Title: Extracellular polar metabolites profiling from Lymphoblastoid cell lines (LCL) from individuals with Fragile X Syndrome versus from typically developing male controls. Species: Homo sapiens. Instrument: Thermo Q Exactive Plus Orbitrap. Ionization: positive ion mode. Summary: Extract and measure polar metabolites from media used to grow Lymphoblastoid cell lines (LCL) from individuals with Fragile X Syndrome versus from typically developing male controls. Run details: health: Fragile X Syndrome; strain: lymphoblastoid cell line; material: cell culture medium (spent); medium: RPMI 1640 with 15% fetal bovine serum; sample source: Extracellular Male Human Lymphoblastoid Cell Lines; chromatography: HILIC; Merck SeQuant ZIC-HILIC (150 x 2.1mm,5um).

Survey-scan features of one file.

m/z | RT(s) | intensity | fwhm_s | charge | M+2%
237.954 | 968 | 1.9e4 | 9 | - | -
168.069 | 970 | 1.2e5 | 6 | - | -
108.081 | 970 | 3.0e4 | 85 | - | -
117.074 | 971 | 5.0e4 | 38 | - | -
88.079 | 971 | 4.4e4 | 15 | - | -
120.066 | 971 | 3.2e4 | 22 | - | -
137.082 | 971 | 2.9e4 | 18 | - | -
610.183 | 971 | 2.7e4 | 26 | - | -
251.200 | 971 | 2.6e4 | 32 | - | -
220.206 | 971 | 2.4e4 | 15 | - | -
136.112 | 974 | 2.8e4 | 7 | - | -
134.060 | 974 | 2.4e4 | 34 | - | -
172.112 | 976 | 3.0e4 | 16 | - | -
183.113 | 976 | 2.6e4 | 20 | - | -
185.128 | 976 | 2.2e4 | 7 | - | -
255.195 | 977 | 2.4e4 | 13 | - | -
123.092 | 979 | 3.1e4 | 37 | - | -
212.084 | 979 | 2.9e4 | 85 | - | -
182.118 | 981 | 3.4e4 | 86 | - | -
223.169 | 981 | 2.3e4 | 12 | - | -
131.070 | 984 | 3.2e4 | 26 | - | -
